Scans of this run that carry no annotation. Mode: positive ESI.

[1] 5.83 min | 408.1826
180.101,6;
198.117,6;
235.127,9;
265.253,6;
266.984,7;
279.049,7;
301.196,7;
316.848,6;
360.874,6;
362.055,7;
365.240,6;
405.351,8;
406.279,7;
408.182,100

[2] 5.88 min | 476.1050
234.055,5;
440.126,100;
441.128,22;
442.123,21;
443.128,5;
476.101,40

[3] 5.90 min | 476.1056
234.056,4;
440.128,100;
441.130,20;
442.125,32;
443.126,9;
476.103,41

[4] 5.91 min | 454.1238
47.955,9;
113.031,8;
166.032,80;
167.135,8;
168.026,8;
184.043,62;
211.097,8;
212.075,100;
213.077,28;
214.070,14;
232.073,9;
279.166,9;
356.133,9;
393.877,8

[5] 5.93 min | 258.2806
133.100,6;
135.957,6;
142.096,6;
145.015,5;
147.110,6;
159.988,5;
177.022,7;
178.989,5;
189.167,5;
201.024,5;
214.929,6;
256.262,7;
256.302,19;
258.279,100

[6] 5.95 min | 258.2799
123.122,5;
135.116,3;
150.060,4;
166.036,4;
197.019,6;
198.111,3;
207.175,4;
217.084,5;
219.083,3;
238.137,4;
240.273,3;
256.264,8;
256.297,33;
258.280,100

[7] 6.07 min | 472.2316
163.112,8;
213.036,6;
234.072,6;
234.956,7;
263.932,10;
268.968,6;
301.164,7;
302.970,6;
338.069,6;
361.044,9;
388.155,9;
440.127,22;
470.268,6;
472.229,100

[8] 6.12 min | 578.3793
135.065,7;
138.125,7;
141.053,19;
168.102,11;
175.078,7;
179.226,6;
220.162,6;
250.140,13;
268.155,7;
282.177,7;
317.214,8;
514.311,6;
576.281,6;
578.380,100

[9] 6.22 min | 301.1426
147.115,5;
161.100,6;
179.099,5;
180.107,6;
183.111,6;
187.112,6;
187.148,5;
188.122,6;
215.144,5;
223.075,5;
246.077,5;
259.278,5;
261.182,6;
301.140,100

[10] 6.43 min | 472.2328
186.917,2;
196.094,2;
211.065,2;
281.185,1;
308.997,1;
332.762,1;
371.226,1;
374.837,2;
395.182,2;
409.763,2;
451.787,2;
460.979,1;
469.738,2;
472.231,100

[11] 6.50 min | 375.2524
122.057,7;
192.130,7;
227.175,7;
234.182,13;
249.969,9;
292.222,10;
294.003,7;
304.223,26;
319.222,7;
331.677,9;
348.925,9;
360.285,9;
373.197,10;
375.249,100

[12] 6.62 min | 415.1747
136.122,5;
164.922,6;
204.026,5;
210.149,5;
275.169,5;
288.919,13;
337.232,12;
338.208,5;
338.237,8;
339.201,5;
343.876,7;
380.744,6;
392.058,5;
415.171,100

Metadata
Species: Cyanobacteria
Acquired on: maXis
Preparation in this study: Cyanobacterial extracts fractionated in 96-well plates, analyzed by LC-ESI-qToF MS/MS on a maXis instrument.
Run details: method: LC-ESI-qToF MS/MS, maXis
Study: Cyanobacteria
Repository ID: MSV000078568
